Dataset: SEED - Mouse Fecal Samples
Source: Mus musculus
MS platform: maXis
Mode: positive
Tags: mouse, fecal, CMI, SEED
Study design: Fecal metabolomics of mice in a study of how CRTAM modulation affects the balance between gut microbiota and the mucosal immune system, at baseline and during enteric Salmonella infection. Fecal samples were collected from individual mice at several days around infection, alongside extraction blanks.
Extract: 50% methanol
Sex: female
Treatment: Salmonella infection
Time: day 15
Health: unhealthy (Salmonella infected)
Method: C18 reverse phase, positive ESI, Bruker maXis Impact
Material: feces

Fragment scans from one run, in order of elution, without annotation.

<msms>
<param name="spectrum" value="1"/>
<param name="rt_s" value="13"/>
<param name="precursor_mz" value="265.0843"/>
<moz>218.983 182.962 200.973 154.968 138.972 190.989 172.978 183.964 126.972 219.984 144.982 184.961 202.972 220.982</moz>
<abundance>100 94 82 50 49 35 32 31 31 28 25 25 24 23</abundance>
</msms>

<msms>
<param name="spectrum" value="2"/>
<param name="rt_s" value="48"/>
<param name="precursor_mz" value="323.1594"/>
<moz>102.091 204.064 103.094 176.071 264.088 190.121 119.073 96.044 162.054 232.067 110.070 241.047 271.097 297.113</moz>
<abundance>100 25 12 12 10 10 9 8 8 8 8 7 7 7</abundance>
</msms>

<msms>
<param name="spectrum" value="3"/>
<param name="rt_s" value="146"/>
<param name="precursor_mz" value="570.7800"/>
<moz>136.075 249.159 144.066 277.151 245.115 86.095 137.077 278.158 72.078 547.287 284.133 189.093 185.091 352.194</moz>
<abundance>100 35 11 10 9 8 7 7 7 7 6 6 6 6</abundance>
</msms>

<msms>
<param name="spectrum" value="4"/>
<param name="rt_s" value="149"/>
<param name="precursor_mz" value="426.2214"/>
<moz>120.080 175.119 272.135 159.110 215.138 110.070 230.111 162.091 207.113 255.108 158.095 101.068 289.163 165.053</moz>
<abundance>100 15 15 14 13 11 9 8 7 7 7 7 6 6</abundance>
</msms>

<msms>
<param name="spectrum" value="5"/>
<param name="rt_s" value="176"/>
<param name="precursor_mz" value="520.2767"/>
<moz>475.126 304.071 476.127 194.043 315.064 279.133 338.092 201.063 387.105 214.154 477.128 297.051 305.076 110.070</moz>
<abundance>100 56 23 17 15 15 12 12 12 10 9 9 8 7</abundance>
</msms>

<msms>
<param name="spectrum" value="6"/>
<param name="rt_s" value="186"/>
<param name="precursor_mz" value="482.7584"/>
<moz>187.144 215.139 425.215 86.096 188.147 136.075 213.087 175.119 223.107 300.118 185.093 319.150 426.219 158.093</moz>
<abundance>100 26 24 22 17 14 14 14 14 11 9 6 6 6</abundance>
</msms>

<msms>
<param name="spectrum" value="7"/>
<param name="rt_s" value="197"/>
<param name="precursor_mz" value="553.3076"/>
<moz>159.112 181.051 151.039 217.135 137.059 187.109 130.086 136.074 86.095 72.082 167.067 110.069 129.103 172.116</moz>
<abundance>100 22 21 21 21 18 18 17 17 16 15 13 13 13</abundance>
</msms>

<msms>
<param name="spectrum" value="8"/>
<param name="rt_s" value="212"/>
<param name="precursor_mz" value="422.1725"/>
<moz>180.102 303.169 124.076 181.105 120.081 143.080 292.228 86.096 304.175 130.088 110.072</moz>
<abundance>100 15 14 8 4 3 3 2 2 2 2</abundance>
</msms>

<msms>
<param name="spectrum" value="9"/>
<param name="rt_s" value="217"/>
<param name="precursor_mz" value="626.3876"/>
<moz>623.031 624.034 325.186 297.192 212.103 541.007 438.271 626.385 559.020 410.278 228.135 478.989 622.029 477.000</moz>
<abundance>100 24 18 16 14 10 9 9 5 5 3 3 3 3</abundance>
</msms>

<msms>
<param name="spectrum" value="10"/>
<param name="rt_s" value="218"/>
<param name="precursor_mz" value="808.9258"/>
<moz>413.203 201.123 229.118 395.192 512.269 414.213 791.387 312.156 185.090 203.103 728.404 431.209 330.167 447.234</moz>
<abundance>100 99 56 50 43 31 28 24 23 21 20 19 18 18</abundance>
</msms>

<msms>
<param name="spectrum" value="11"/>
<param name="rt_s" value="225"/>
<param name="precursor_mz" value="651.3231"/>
<moz>359.196 341.186 387.190 369.180 271.059 264.124 311.177 482.265 339.167 377.208 500.279 282.133 229.156 452.253</moz>
<abundance>100 73 70 54 46 43 42 39 38 37 36 33 32 29</abundance>
</msms>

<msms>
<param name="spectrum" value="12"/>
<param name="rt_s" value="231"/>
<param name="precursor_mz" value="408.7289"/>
<moz>136.076 265.116 229.154 293.113 169.134 70.064 225.065 137.077 266.122 294.115 390.163 177.050 331.093 237.163</moz>
<abundance>100 55 50 47 39 29 19 17 15 12 10 10 9 9</abundance>
</msms>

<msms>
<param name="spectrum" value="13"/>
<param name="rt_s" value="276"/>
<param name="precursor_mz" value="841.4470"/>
<moz>360.192 247.108 378.202 265.117 136.075 237.123 361.196 261.124 374.211 463.290 86.096 491.288 215.139 596.308</moz>
<abundance>100 73 47 38 31 26 25 20 19 19 18 16 13 12</abundance>
</msms>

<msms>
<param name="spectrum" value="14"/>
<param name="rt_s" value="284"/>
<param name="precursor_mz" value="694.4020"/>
<moz>215.139 302.169 216.144 276.134 157.097 389.218 120.081 185.091 316.166 248.138 226.118 486.276 458.276 372.194</moz>
<abundance>100 32 14 11 10 10 9 8 8 7 7 6 5 5</abundance>
</msms>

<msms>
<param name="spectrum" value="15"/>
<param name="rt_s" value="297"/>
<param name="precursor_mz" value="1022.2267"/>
<moz>373.274 391.284 355.263 374.277 392.288 356.267 337.253 817.582 375.279 818.586 393.291 357.270 159.116 338.257</moz>
<abundance>100 67 67 26 18 17 8 6 4 3 3 3 2 2</abundance>
</msms>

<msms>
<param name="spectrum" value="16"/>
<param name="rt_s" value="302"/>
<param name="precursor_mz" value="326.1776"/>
<moz>222.186 239.070 297.109 239.147 271.099 211.076 223.189 285.111 280.173 253.083 241.054 286.111 240.071 227.070</moz>
<abundance>100 34 23 22 15 14 11 10 8 8 7 7 7 6</abundance>
</msms>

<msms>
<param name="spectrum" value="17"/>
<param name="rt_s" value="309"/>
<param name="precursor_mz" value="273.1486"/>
<moz>256.264 106.085 70.065 230.247 88.074 102.087 257.268 107.087</moz>
<abundance>100 40 24 19 15 11 9 8</abundance>
</msms>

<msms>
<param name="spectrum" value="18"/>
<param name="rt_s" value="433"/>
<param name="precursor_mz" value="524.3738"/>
<moz>184.073 524.367 104.107 185.077 124.999 341.306 506.359 258.109 468.349 343.219</moz>
<abundance>100 17 15 7 7 5 4 3 2 2</abundance>
</msms>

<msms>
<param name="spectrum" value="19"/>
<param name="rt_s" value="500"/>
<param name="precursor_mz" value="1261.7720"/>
<moz>366.140 204.086 186.076 367.143 572.526 205.090 144.064 138.055 368.144 126.055 168.065 554.518 573.528</moz>
<abundance>100 46 25 15 6 4 4 4 3 3 2 2 2</abundance>
</msms>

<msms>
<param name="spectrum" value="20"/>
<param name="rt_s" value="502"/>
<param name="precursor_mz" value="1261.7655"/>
<moz>366.139 204.087 186.076 367.143 572.525 205.090 138.055 144.066 168.065 126.055 554.516 368.145 187.079 573.529</moz>
<abundance>100 57 28 16 6 5 5 4 4 4 3 3 3 3</abundance>
</msms>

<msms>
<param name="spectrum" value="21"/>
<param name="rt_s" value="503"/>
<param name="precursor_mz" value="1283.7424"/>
<moz>1283.745 918.632 366.141 367.140</moz>
<abundance>100 1 1 1</abundance>
</msms>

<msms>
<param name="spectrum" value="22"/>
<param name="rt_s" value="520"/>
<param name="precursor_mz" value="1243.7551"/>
<moz>366.139 204.087 186.076 367.143 536.507 205.090 144.065 126.056 168.066 138.055 368.144 518.494 264.271 537.509</moz>
<abundance>100 50 23 16 5 5 4 3 3 3 3 3 2 2</abundance>
</msms>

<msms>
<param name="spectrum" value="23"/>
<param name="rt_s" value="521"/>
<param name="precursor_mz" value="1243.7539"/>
<moz>366.139 204.087 186.076 367.143 536.505 205.090 144.066 168.066 126.055 518.492 138.056 264.269 368.145 187.080</moz>
<abundance>100 58 31 15 6 6 5 5 4 4 3 3 3 2</abundance>
</msms>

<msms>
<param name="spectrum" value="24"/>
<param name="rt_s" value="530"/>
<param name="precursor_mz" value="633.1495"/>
<moz>633.150 630.596 104.108 357.064 355.067 329.247 223.062 184.890 369.386 283.262 631.446 367.375 630.465 207.032</moz>
<abundance>100 4 4 4 4 3 3 3 3 3 3 2 2 2</abundance>
</msms>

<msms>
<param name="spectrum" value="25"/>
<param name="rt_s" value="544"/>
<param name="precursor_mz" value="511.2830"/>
<moz>142.938 256.263 283.262 284.265 161.131 160.948 144.936 508.551</moz>
<abundance>100 18 13 3 3 2 2 2</abundance>
</msms>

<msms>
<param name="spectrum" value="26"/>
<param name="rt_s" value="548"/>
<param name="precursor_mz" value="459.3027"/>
<moz>347.177 291.116 235.051 348.181 292.117 236.056 403.241 159.020 147.115 184.887 349.185 291.080 457.344</moz>
<abundance>100 95 75 22 14 9 9 4 4 4 3 3 2</abundance>
</msms>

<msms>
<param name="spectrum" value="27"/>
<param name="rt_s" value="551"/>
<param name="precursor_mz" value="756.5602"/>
<moz>756.560 502.334</moz>
<abundance>100 1</abundance>
</msms>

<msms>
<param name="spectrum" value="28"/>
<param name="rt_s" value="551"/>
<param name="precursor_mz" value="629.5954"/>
<moz>629.596 367.366 164.920 369.384 350.340 352.355 626.423 335.195 184.888</moz>
<abundance>100 14 11 10 7 5 4 4 4</abundance>
</msms>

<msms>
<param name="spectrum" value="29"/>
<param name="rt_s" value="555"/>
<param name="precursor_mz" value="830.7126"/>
<moz>650.643 668.655 651.648 669.659 282.279 567.555 300.289 318.302 264.269 310.310 670.658 652.658 568.560 368.384</moz>
<abundance>100 63 60 35 31 30 26 17 13 12 10 9 9 9</abundance>
</msms>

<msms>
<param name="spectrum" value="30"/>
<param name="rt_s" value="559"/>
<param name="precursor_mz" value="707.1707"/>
<moz>707.170 184.073 528.474 538.528 705.488 704.515 200.953 336.924 523.472 401.304 184.887</moz>
<abundance>100 11 10 9 9 8 8 8 7 7 6</abundance>
</msms>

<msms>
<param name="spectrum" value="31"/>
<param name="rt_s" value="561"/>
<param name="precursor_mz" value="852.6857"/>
<moz>852.691 588.532 589.535 850.680 320.861 849.568 216.928 362.304</moz>
<abundance>100 3 2 2 2 2 2 2</abundance>
</msms>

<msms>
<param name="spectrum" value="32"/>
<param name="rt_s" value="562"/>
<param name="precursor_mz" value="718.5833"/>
<moz>184.073 538.520 556.533 539.523 300.289 282.278 520.508 264.268 557.529 284.294 318.301 540.523 521.514 266.284</moz>
<abundance>100 73 35 34 25 21 21 16 12 9 9 8 7 6</abundance>
</msms>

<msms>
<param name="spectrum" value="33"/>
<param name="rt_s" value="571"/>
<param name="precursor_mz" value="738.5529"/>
<moz>738.550 682.471 484.324 558.491 216.923 184.890 735.503</moz>
<abundance>100 1 1 1 1 1 1</abundance>
</msms>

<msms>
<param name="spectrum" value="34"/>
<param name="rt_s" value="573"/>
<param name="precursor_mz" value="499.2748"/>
<moz>499.274 158.963 184.888 226.950 497.381 90.974 242.852 252.871 195.099 497.273</moz>
<abundance>100 24 24 15 9 8 7 7 6 5</abundance>
</msms>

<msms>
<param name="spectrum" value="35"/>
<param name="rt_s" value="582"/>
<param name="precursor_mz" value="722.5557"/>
<moz>722.555 184.073 685.439 226.950 686.444 720.603 216.921 158.965 200.952 587.555 185.077 539.521 179.068 346.792</moz>
<abundance>100 23 10 6 5 4 4 3 3 3 3 3 2 2</abundance>
</msms>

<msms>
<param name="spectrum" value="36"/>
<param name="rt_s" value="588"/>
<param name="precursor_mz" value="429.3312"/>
<moz>429.331 90.975 158.964 226.953 427.303 184.889 311.290 165.091 209.081</moz>
<abundance>100 19 17 15 11 8 7 4 3</abundance>
</msms>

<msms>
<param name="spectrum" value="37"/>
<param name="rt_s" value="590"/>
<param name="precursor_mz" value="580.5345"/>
<moz>282.280 562.517 264.270 578.661 300.290 563.528 318.300 283.281 265.256 545.515 580.528 544.506 301.296 263.238</moz>
<abundance>100 93 92 89 86 50 45 33 28 20 17 17 15 12</abundance>
</msms>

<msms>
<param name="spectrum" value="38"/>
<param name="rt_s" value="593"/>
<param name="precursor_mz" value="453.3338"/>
<moz>187.037 184.889 188.041 453.334 90.976 307.156 451.239 80.947</moz>
<abundance>100 25 12 10 6 5 5 5</abundance>
</msms>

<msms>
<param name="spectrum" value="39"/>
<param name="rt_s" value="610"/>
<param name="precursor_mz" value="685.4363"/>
<moz>685.435 226.951 216.925 158.964 218.921 683.556 181.083 299.138 243.943 637.305</moz>
<abundance>100 28 21 13 9 7 6 6 5 5</abundance>
</msms>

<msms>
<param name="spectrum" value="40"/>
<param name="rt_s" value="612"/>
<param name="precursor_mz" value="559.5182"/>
<moz>559.520 264.268 282.280 300.290 538.519 539.520 256.264 283.283 265.265 252.268 301.292 520.510 158.963 216.922</moz>
<abundance>100 93 57 53 47 29 28 20 19 18 15 14 11 10</abundance>
</msms>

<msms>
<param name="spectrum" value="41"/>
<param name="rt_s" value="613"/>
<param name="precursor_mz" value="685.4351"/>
<moz>685.435 226.952 216.920 158.963 683.432 617.446 184.890 218.921 352.798 181.082 206.897 618.568 251.130</moz>
<abundance>100 34 25 15 11 8 8 8 6 6 5 5 5</abundance>
</msms>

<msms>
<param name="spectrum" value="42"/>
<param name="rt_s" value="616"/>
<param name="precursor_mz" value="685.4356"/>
<moz>685.434 226.950 216.923 618.582 352.899 158.962 352.805 218.919 617.455 618.459 683.440 619.606</moz>
<abundance>100 19 15 10 9 8 6 6 6 4 4 4</abundance>
</msms>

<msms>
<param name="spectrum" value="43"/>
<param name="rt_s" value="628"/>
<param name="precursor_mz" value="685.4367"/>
<moz>685.438 216.922 226.950 158.963 682.462 218.919 682.126 682.784 311.295 90.977 206.891 683.129 352.804 352.900</moz>
<abundance>100 19 18 14 12 11 9 6 5 4 4 4 3 3</abundance>
</msms>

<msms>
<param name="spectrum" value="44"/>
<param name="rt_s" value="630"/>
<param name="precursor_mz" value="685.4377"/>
<moz>685.437 216.922 226.951 158.963 218.918 682.794 352.904 682.468 683.622 123.042 274.878 683.447 90.973 175.956</moz>
<abundance>100 27 21 10 9 6 6 6 5 5 4 4 4 4</abundance>
</msms>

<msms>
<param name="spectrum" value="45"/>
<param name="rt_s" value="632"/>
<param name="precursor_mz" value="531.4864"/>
<moz>531.486 158.964 90.976 226.950 529.411 200.951 529.462 239.241 206.892 135.003 159.966</moz>
<abundance>100 15 8 4 4 3 2 2 1 1 1</abundance>
</msms>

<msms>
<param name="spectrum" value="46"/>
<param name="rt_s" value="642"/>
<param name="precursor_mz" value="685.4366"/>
<moz>685.437 226.950 216.922 158.964 683.438 218.921 200.956 80.948 243.939 206.894 342.872 683.626 423.183 217.922</moz>
<abundance>100 26 19 8 5 4 4 3 3 3 2 2 2 2</abundance>
</msms>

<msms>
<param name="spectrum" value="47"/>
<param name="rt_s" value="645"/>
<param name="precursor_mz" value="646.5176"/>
<moz>232.133 204.102 233.138 226.951 646.515 216.923 218.920 643.562 82.946 158.963 643.500 429.383 630.476 643.366</moz>
<abundance>100 22 18 10 9 8 7 6 3 3 3 3 3 3</abundance>
</msms>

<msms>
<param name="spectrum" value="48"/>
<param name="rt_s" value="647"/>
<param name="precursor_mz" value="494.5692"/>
<moz>494.566 158.963 226.952 90.977 184.887 309.132 137.054 239.086 179.105 365.199 271.314 357.146</moz>
<abundance>100 32 15 14 4 4 3 3 3 3 3 3</abundance>
</msms>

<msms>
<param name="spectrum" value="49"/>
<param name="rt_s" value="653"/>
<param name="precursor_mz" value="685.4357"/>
<moz>685.436</moz>
<abundance>100</abundance>
</msms>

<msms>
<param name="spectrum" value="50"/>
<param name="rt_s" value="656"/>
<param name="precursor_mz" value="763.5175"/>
<moz>101.071 226.952 216.922 158.962 352.900 102.073 420.887 354.896 430.916 362.929 98.071 422.880 706.617 200.953</moz>
<abundance>100 27 18 6 6 5 5 3 3 3 3 3 2 2</abundance>
</msms>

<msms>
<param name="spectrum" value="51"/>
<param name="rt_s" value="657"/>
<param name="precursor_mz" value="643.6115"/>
<moz>643.613 283.262 200.951 216.924 226.954 574.517 284.268 158.965 311.291 641.342 640.599 641.593 255.229 641.910</moz>
<abundance>100 7 6 5 5 4 3 3 3 3 2 2 2 2</abundance>
</msms>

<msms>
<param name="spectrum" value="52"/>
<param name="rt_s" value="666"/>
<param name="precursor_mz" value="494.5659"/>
<moz>494.568 158.963 90.976 226.951 270.313 437.210 237.108</moz>
<abundance>100 25 20 17 6 6 5</abundance>
</msms>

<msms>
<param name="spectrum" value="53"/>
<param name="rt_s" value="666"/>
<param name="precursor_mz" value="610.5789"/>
<moz>283.264 200.953 610.571 284.266 311.296 255.232 237.110 123.041 158.963 226.952 193.083 608.326 267.119 316.241</moz>
<abundance>100 31 25 20 15 10 8 7 7 6 6 5 5 5</abundance>
</msms>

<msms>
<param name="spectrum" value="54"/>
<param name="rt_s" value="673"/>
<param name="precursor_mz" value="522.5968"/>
<moz>522.600 481.281 158.963 216.922 270.315 135.004 519.303 520.265 519.254 295.152 333.203 123.041 315.190 226.951</moz>
<abundance>100 7 5 4 3 3 3 3 3 3 3 3 3 2</abundance>
</msms>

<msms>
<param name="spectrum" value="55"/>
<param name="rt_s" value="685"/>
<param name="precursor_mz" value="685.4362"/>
<moz>685.437 226.949 216.922 683.624 218.922 158.961 137.056 683.435 559.525 683.307 195.099 352.894 200.952 251.126</moz>
<abundance>100 6 5 2 2 2 2 1 1 1 1 1 1 1</abundance>
</msms>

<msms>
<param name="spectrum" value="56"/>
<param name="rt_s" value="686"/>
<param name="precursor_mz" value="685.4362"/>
<moz>685.435 226.951 216.922 158.963 683.640 218.917 683.434 175.033 90.977 123.040 682.621 362.927 177.088 80.947</moz>
<abundance>100 5 4 4 3 2 2 2 1 1 1 1 1 1</abundance>
</msms>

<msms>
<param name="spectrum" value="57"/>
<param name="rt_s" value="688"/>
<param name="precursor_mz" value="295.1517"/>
<moz>90.977 158.963 237.109 179.067 226.951 235.095 91.981 293.142 235.132 195.096</moz>
<abundance>100 32 30 20 16 8 6 6 5 5</abundance>
</msms>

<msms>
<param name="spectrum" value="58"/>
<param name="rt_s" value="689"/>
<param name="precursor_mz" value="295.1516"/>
<moz>90.976 158.963 179.068 237.110 226.950 295.150 293.137 235.091</moz>
<abundance>100 39 22 19 9 7 7 5</abundance>
</msms>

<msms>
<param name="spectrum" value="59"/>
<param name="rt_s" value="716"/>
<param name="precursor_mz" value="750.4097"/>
<moz>709.381 711.384 710.383 712.380 226.952 216.921 713.377 710.291</moz>
<abundance>100 50 48 20 9 5 3 2</abundance>
</msms>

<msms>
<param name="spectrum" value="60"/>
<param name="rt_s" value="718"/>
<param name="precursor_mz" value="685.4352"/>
<moz>685.436 216.919 226.951 158.964 683.435 218.919 243.937 683.638 205.039 683.373 683.560</moz>
<abundance>100 9 8 7 4 3 3 2 2 2 1</abundance>
</msms>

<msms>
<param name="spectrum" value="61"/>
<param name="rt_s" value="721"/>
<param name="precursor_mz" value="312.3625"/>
<moz>312.363 90.976 107.967 310.326</moz>
<abundance>100 13 7 6</abundance>
</msms>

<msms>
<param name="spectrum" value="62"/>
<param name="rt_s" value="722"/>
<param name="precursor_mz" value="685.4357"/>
<moz>685.436 226.952 216.924 158.964 300.289 243.939 682.633 683.426 664.628 283.285 282.280 107.967 683.642 218.919</moz>
<abundance>100 13 12 9 9 7 7 5 5 4 4 4 4 4</abundance>
</msms>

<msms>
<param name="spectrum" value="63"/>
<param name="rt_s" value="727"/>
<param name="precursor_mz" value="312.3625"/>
<moz>312.362 184.892 90.976 85.103 310.182</moz>
<abundance>100 11 9 5 5</abundance>
</msms>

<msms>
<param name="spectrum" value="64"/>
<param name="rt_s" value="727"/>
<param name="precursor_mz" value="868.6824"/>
<moz>868.685 226.951 286.990 200.952 362.930 430.917 530.866 336.929 394.882 216.926 320.863 158.964 865.507 692.660</moz>
<abundance>100 7 2 2 2 2 1 1 1 1 1 1 1 1</abundance>
</msms>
